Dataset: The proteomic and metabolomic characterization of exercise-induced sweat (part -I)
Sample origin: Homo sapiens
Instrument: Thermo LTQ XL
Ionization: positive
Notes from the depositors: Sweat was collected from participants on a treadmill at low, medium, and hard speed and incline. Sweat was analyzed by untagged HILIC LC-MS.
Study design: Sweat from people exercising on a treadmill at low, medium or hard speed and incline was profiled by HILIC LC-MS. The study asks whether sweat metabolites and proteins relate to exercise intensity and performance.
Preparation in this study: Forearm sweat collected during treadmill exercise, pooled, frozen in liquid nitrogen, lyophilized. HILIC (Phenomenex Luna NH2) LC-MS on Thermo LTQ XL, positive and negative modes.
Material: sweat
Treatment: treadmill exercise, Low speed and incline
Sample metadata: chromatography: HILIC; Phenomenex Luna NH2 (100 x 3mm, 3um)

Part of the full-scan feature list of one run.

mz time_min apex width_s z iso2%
64.007 4.64 2.7e5 3 - -
363.928 4.64 1.9e5 4 - -
430.913 4.66 1.2e6 12 - -
105.042 4.66 1.7e7 14 - -
226.951 4.66 1.1e7 13 - -
294.939 4.66 3.1e6 13 - -
159.967 4.66 2.2e5 13 - -
106.039 4.66 1.5e5 3 - -
498.899 4.67 5.8e5 10 - -
65.013 4.67 3.9e5 10 - -
64.016 4.67 8.0e7 15 - -
90.976 4.68 5.6e6 14 - -
228.956 4.68 1.6e5 12 - -
186.867 4.68 1.6e5 3 - -
106.045 4.70 8.1e5 13 - -
227.955 4.70 3.9e5 11 - -
295.945 4.70 1.5e5 1 - -
362.926 4.71 2.7e6 13 - -
132.003 4.71 1.7e6 8 - -
64.025 4.71 2.0e5 4 - -
64.007 4.72 2.2e5 3 - -
295.942 4.72 1.6e5 4 - -
199.990 4.72 1.8e5 7 - -
186.880 4.72 1.7e5 1 - -
158.964 4.73 9.1e6 14 - -
65.019 4.73 1.9e6 14 - -
64.020 4.73 6.1e5 3 - -
64.010 4.73 4.7e5 2 - -
242.926 4.73 1.5e5 5 - -
64.010 4.74 3.7e5 1 - -
186.856 4.75 1.4e5 2 - -
363.928 4.76 1.4e5 3 - -
64.009 4.76 2.9e5 1 - -
186.872 4.76 1.7e5 2 - -
199.991 4.82 1.6e5 4 - -
64.020 4.82 4.2e5 3 - -
64.022 4.85 1.8e5 1 - -
64.009 4.87 1.7e5 1 - -
64.022 4.88 1.6e5 1 - -
242.925 4.89 1.6e5 6 - -
64.020 4.92 1.9e5 3 - -
186.869 4.96 1.4e5 2 - -
186.858 4.96 1.8e5 1 - -
186.874 5.04 1.4e5 2 - -
81.988 5.04 2.2e5 27 - -
106.046 5.07 1.5e5 7 - -
87.091 5.08 1.6e5 10 - -
124.100 5.12 1.4e5 5 - -
74.060 5.13 1.7e5 25 - -
124.087 5.18 1.6e5 7 - -
116.070 5.21 2.1e5 30 - -
125.076 5.23 1.6e5 13 - -
186.881 5.25 1.5e5 2 - -
124.100 5.26 1.8e5 6 - -
195.123 5.33 1.6e5 10 - -
186.868 5.34 1.4e5 5 - -
226.951 5.34 1.8e5 4 - -
90.976 5.35 1.4e5 2 - -
226.952 5.43 1.4e5 7 - -
90.055 5.45 1.2e6 4 - -
409.151 5.45 1.5e5 2 - -
94.062 5.45 1.3e6 4 - -
186.875 5.53 1.6e5 1 - -
158.963 5.53 1.4e5 2 - -
116.070 5.57 2.2e5 21 - -
186.871 5.61 1.5e5 2 - -
81.988 5.61 1.4e5 2 - -
158.964 5.61 1.4e5 2 - -
72.080 5.65 1.5e5 4 - -
186.872 5.69 1.9e5 2 - -
72.080 5.70 1.5e5 5 - -
186.871 5.74 1.4e5 2 - -
90.055 5.74 1.4e5 7 - -
150.014 5.74 1.8e5 5 - -
106.049 5.76 4.3e5 4 - -
110.056 5.76 1.9e5 1 - -
133.060 5.76 1.5e5 3 - -
147.076 5.80 1.7e5 3 - -
75.100 5.81 1.4e5 13 - -
65.019 5.83 1.4e5 3 - -
90.091 5.88 1.9e5 16 - -
76.039 5.91 3.0e5 3 - -
81.988 5.91 1.6e5 6 - -
79.043 5.92 1.4e5 3 - -
75.100 6.00 1.5e5 7 - -
186.867 6.02 1.5e5 3 - -
124.086 6.07 1.4e5 5 - -
75.100 6.09 1.6e5 15 - -
86.096 6.11 1.6e5 6 - -
139.118 6.12 1.8e5 15 - -
124.086 6.27 1.6e5 2 - -
87.091 6.28 2.4e5 12 - -
124.086 6.29 1.5e5 1 - -
86.096 6.30 1.6e5 7 - -
72.081 6.30 2.0e5 25 - -
176.102 6.31 2.5e6 2 1 -
159.076 6.31 4.5e5 2 - -
198.084 6.32 2.2e5 2 - -
75.100 6.34 2.1e5 1 - -
186.870 6.38 1.5e5 1 - -
139.119 6.41 2.0e5 14 - -
75.100 6.42 1.5e5 2 - -
186.864 6.42 1.6e5 1 - -
198.038 6.43 1.5e5 3 - -
136.063 6.44 2.1e5 2 - -
154.074 6.44 4.2e6 2 - -
148.060 6.44 1.1e6 2 - -
186.882 6.46 1.7e5 3 - -
124.086 6.48 1.6e5 10 - -
156.076 6.51 1.1e6 7 - -
165.088 6.53 2.0e6 7 - -
75.100 6.54 1.6e5 10 - -
186.868 6.57 1.8e5 2 - -
139.055 6.58 3.9e5 2 - -
134.044 6.58 1.4e5 1 - -
86.096 6.60 1.4e5 8 - -
73.076 6.63 1.4e5 3 - -
124.087 6.67 1.6e5 12 - -
86.096 6.67 1.5e5 2 - -
186.874 6.69 1.6e5 1 - -
90.055 6.70 1.5e5 8 - -
186.867 6.72 1.8e5 2 - -
90.055 6.80 1.6e5 4 - -
72.081 6.82 2.1e5 8 - -
124.086 6.85 1.8e5 5 - -
139.119 6.85 1.7e5 11 - -
90.055 6.88 1.5e5 1 - -
186.871 6.89 1.6e5 1 - -
124.087 6.93 1.6e5 3 - -
86.096 6.94 2.0e5 7 - -
139.119 6.94 1.7e5 5 - -
124.086 6.99 1.5e5 1 - -
139.119 7.02 2.4e5 1 - -
75.100 7.02 1.7e5 7 - -
139.118 7.06 1.5e5 3 - -
124.087 7.07 1.7e5 5 - -
72.081 7.08 1.7e5 2 - -
86.096 7.09 1.5e5 7 - -
87.091 7.11 2.2e5 14 - -
72.080 7.11 1.9e5 2 - -
90.055 7.18 1.7e5 9 - -
139.119 7.18 1.5e5 3 - -
75.100 7.18 1.6e5 3 - -
72.080 7.19 1.9e5 4 - -
86.096 7.19 1.8e5 5 - -
186.873 7.21 1.6e5 2 - -
185.127 7.21 6.5e6 3 - -
175.119 7.21 1.4e6 3 - -
249.045 7.21 1.1e6 3 - -
184.122 7.21 2.0e5 3 - -
369.245 7.21 1.8e5 1 - -
302.205 7.22 1.4e5 1 - -
186.869 7.24 2.4e5 1 - -
75.100 7.30 1.7e5 3 - -
139.119 7.33 1.8e5 7 - -
186.872 7.34 2.0e5 2 - -
185.127 7.35 6.7e5 3 - -
147.112 7.36 5.5e5 3 - -
137.103 7.36 5.0e5 3 - -
86.096 7.36 1.8e5 11 - -
87.091 7.36 2.0e5 8 - -
154.124 7.36 1.6e5 2 - -
155.127 7.36 4.6e6 3 - -
72.081 7.37 2.0e5 6 - -
186.872 7.39 1.8e5 2 - -
186.878 7.41 1.9e5 1 - -
90.055 7.42 1.7e5 6 - -
133.097 7.43 1.6e6 3 - -
116.070 7.44 3.9e5 4 - -
139.118 7.44 1.4e5 2 - -
115.086 7.44 2.4e5 6 - -
86.096 7.46 1.6e5 1 - -
124.086 7.48 1.6e5 3 - -
72.081 7.51 1.7e5 7 - -
75.100 7.52 1.8e5 9 - -
86.096 7.53 1.7e5 4 - -
86.096 7.58 1.9e5 3 - -
87.091 7.59 2.1e5 8 - -
86.096 7.65 2.0e5 5 - -
139.118 7.67 2.1e5 2 - -
124.087 7.67 1.7e5 3 - -
115.086 7.68 1.5e5 2 - -
212.148 7.70 1.4e5 2 - -
75.100 7.70 2.0e5 17 - -
139.118 7.73 1.4e5 1 - -
186.878 7.75 2.1e5 2 - -
186.882 7.79 2.3e5 1 - -
186.890 7.85 2.0e5 2 - -
73.076 7.87 1.6e5 1 - -
90.055 7.88 2.4e5 25 - -
86.096 7.88 2.2e5 10 - -
83.060 7.91 1.4e5 1 - -
72.080 7.94 1.9e5 8 - -
186.863 7.96 1.7e5 1 - -
186.874 8.02 1.8e5 1 - -
87.091 8.03 2.2e5 9 - -
72.081 8.05 1.6e5 5 - -
195.122 8.06 3.8e5 40 - -
86.096 8.09 1.9e5 9 - -
75.100 8.10 1.9e5 10 - -
139.119 8.15 1.6e5 2 - -
72.081 8.22 1.6e5 5 - -
90.091 8.24 2.6e5 20 - -
75.100 8.25 1.7e5 2 - -
87.091 8.27 1.9e5 5 - -
186.875 8.27 1.9e5 1 - -
139.119 8.30 1.5e5 2 - -
75.100 8.30 1.5e5 1 - -
83.060 8.31 2.1e5 3 - -
186.889 8.31 1.9e5 2 - -
124.087 8.31 1.6e5 3 - -
87.091 8.32 2.1e5 17 - -
151.035 8.33 2.9e5 8 - -
75.100 8.38 2.2e5 9 - -
72.080 8.42 1.6e5 1 - -
86.096 8.42 1.8e5 7 - -
72.080 8.46 1.6e5 1 - -
83.060 8.48 1.4e5 1 - -
186.877 8.51 2.0e5 1 - -
72.080 8.52 1.5e5 3 - -
186.871 8.55 2.1e5 2 - -
74.096 8.59 3.8e6 300 - -
212.149 8.61 1.4e5 1 - -
86.096 8.63 1.9e5 14 - -
186.885 8.64 2.0e5 1 - -
87.091 8.68 2.3e5 7 - -
72.080 8.68 1.7e5 2 - -
75.099 8.68 1.7e5 1 - -
212.148 8.74 1.9e5 1 - -
86.096 8.76 1.7e5 3 - -
83.060 8.76 1.5e5 2 - -
87.091 8.80 2.1e5 12 - -
186.868 8.81 1.5e5 1 - -
186.872 8.82 2.1e5 2 - -
90.091 8.84 2.5e5 9 - -
75.100 8.86 2.5e5 5 - -
86.096 8.93 1.7e5 4 - -
186.881 8.96 1.7e5 2 - -
186.873 8.96 1.8e5 1 - -
75.099 8.97 2.2e5 20 - -
186.888 8.98 1.9e5 1 - -
72.081 8.99 2.1e5 7 - -
86.096 9.00 1.8e5 6 - -
186.884 9.03 1.5e5 1 - -
186.888 9.08 1.9e5 1 - -
72.081 9.09 1.5e5 2 - -
87.091 9.11 2.2e5 10 - -
72.081 9.13 2.0e5 3 - -
74.060 9.14 3.5e5 40 - -
73.076 9.15 1.4e5 1 - -
87.091 9.17 1.7e5 6 - -
72.081 9.19 1.4e5 1 - -
90.091 9.20 2.5e5 17 - -
186.871 9.26 2.5e5 2 - -
75.100 9.26 1.6e5 1 - -
72.081 9.27 1.5e5 4 - -
86.096 9.31 2.3e5 19 - -
87.091 9.31 1.9e5 1 - -
90.091 9.35 1.9e5 10 - -
75.100 9.38 1.8e5 5 - -
186.877 9.39 1.8e5 3 - -
186.870 9.46 2.0e5 2 - -
87.091 9.46 2.3e5 9 - -
72.080 9.48 1.4e5 2 - -
86.096 9.52 1.9e5 8 - -
87.091 9.52 1.8e5 1 - -
73.076 9.53 1.7e5 2 - -
87.091 9.55 1.7e5 1 - -
186.885 9.55 2.0e5 2 - -
73.076 9.59 1.4e5 3 - -
72.080 9.61 1.8e5 2 - -
90.091 9.62 2.2e5 13 - -
75.100 9.64 1.7e5 6 - -
186.884 9.65 2.8e5 2 - -
73.076 9.67 1.6e5 3 - -
186.871 9.70 2.2e5 1 - -
87.091 9.73 2.3e5 19 - -
90.091 9.74 1.8e5 1 - -
186.859 9.77 1.9e5 1 - -
73.076 9.77 1.7e5 3 - -
90.091 9.78 2.0e5 5 - -
72.081 9.79 1.5e5 3 - -
186.873 9.79 2.4e5 3 - -
73.076 9.86 1.4e5 2 - -
100.112 9.88 1.3e6 303 - -
186.853 9.88 2.2e5 2 - -
90.091 9.88 1.9e5 6 - -
72.081 9.88 1.5e5 2 - -
73.076 9.89 1.4e5 1 - -
186.876 9.92 2.1e5 2 - -
86.096 9.93 1.7e5 1 - -
87.091 10.02 1.7e5 3 - -
90.091 10.03 1.8e5 2 - -
75.100 10.04 1.9e5 7 - -
73.076 10.05 1.4e5 3 - -
86.096 10.08 2.2e5 12 - -
90.091 10.12 1.7e5 6 - -
186.883 10.13 2.6e5 1 - -
87.091 10.20 2.1e5 4 - -
186.858 10.22 1.9e5 1 - -
75.099 10.25 1.7e5 2 - -
86.096 10.26 1.8e5 3 - -
186.875 10.30 2.3e5 1 - -
90.091 10.32 2.0e5 3 - -
186.871 10.32 2.2e5 2 - -
87.091 10.34 2.0e5 5 - -
73.076 10.37 1.6e5 2 - -
86.096 10.37 1.7e5 3 - -
83.060 10.43 1.5e5 1 - -
186.874 10.45 2.3e5 2 - -
87.091 10.45 1.4e5 4 - -
75.099 10.48 1.6e5 2 - -
186.867 10.49 2.2e5 3 - -
90.091 10.51 1.5e5 1 - -
186.875 10.52 2.3e5 1 - -
76.039 10.55 2.2e5 2 - -
75.099 10.55 1.5e5 2 - -
88.075 10.63 5.6e5 196 - -
167.011 10.64 2.9e5 2 - -
75.099 10.65 1.6e5 2 - -
102.127 10.68 2.7e5 2 - -
86.096 10.70 2.5e5 15 - -
186.868 10.70 2.2e5 3 - -
124.099 10.71 3.9e5 1 - -
61.039 10.72 2.1e5 2 - -
72.081 10.72 1.6e5 1 - -
75.100 10.72 1.4e5 1 - -
61.039 10.75 1.7e5 1 - -
166.086 10.76 2.6e5 7 - -
61.039 10.78 2.8e5 6 - -
73.076 10.81 1.6e5 2 - -
166.086 10.83 2.4e5 3 - -
186.897 10.83 1.6e5 1 - -
168.016 10.83 3.1e5 10 - -
125.986 10.85 1.8e6 12 - -
255.944 10.85 2.8e5 4 - -
213.018 10.86 2.9e5 9 - -
124.100 10.86 3.8e5 15 - -
171.991 10.87 2.1e5 2 - -
167.012 10.87 5.2e6 12 - -
72.081 10.88 1.5e5 2 - -
94.062 10.89 2.3e5 1 - -
195.121 10.89 2.2e5 2 - -
166.086 10.94 2.3e5 4 - -
186.878 10.97 2.8e5 3 - -
171.149 10.97 1.5e5 1 - -
213.017 10.97 1.9e5 2 - -
83.060 10.99 1.5e5 2 - -
86.096 11.00 2.1e5 11 - -
213.017 11.01 2.1e5 2 - -
61.039 11.01 1.8e5 2 - -
124.100 11.03 2.5e5 5 - -
195.122 11.03 1.8e5 1 - -
72.080 11.04 1.8e5 2 - -
94.062 11.04 1.6e5 1 - -
73.076 11.05 1.6e5 1 - -
186.866 11.09 2.2e5 1 - -
150.058 11.11 1.7e5 2 - -
83.060 11.12 1.6e5 2 - -
195.122 11.14 2.9e5 4 - -
94.062 11.15 1.5e5 3 - -
83.060 11.18 2.1e5 2 - -
186.865 11.19 2.3e5 3 - -
94.062 11.20 2.6e5 4 - -
186.875 11.21 2.1e5 1 - -
72.081 11.21 1.4e5 3 - -
195.123 11.22 2.8e5 3 - -
61.039 11.22 1.8e5 2 - -
186.880 11.23 2.2e5 1 - -
150.058 11.24 3.0e5 10 - -
120.065 11.24 2.4e5 6 - -
132.102 11.24 2.0e6 12 - -
166.086 11.25 4.4e5 12 - -
186.867 11.28 2.2e5 1 - -
72.080 11.28 1.4e5 1 - -
186.901 11.29 1.6e5 2 - -
195.122 11.32 2.8e5 5 - -
186.871 11.33 2.7e5 3 - -
61.039 11.33 1.8e5 4 - -
72.080 11.34 1.6e5 3 - -
139.119 11.38 1.0e6 6 - -
86.096 11.38 2.8e5 33 - -
61.039 11.38 1.8e5 2 - -
186.871 11.39 2.8e5 2 - -
124.100 11.41 3.7e5 6 - -
195.122 11.41 2.3e5 4 - -
118.086 11.42 9.6e5 33 - -
120.065 11.42 1.8e5 3 - -
90.055 11.42 1.3e6 20 - -
116.070 11.42 8.0e5 19 - -
150.058 11.43 1.7e5 4 - -
83.060 11.44 2.1e5 5 - -
171.149 11.44 1.8e5 1 - -
94.062 11.45 3.4e5 2 - -
70.065 11.45 1.7e5 3 - -
76.039 11.46 5.5e5 10 - -
122.084 11.48 2.7e5 3 - -
186.873 11.50 2.7e5 2 - -
94.062 11.51 2.4e5 4 - -
171.149 11.52 2.0e5 3 - -
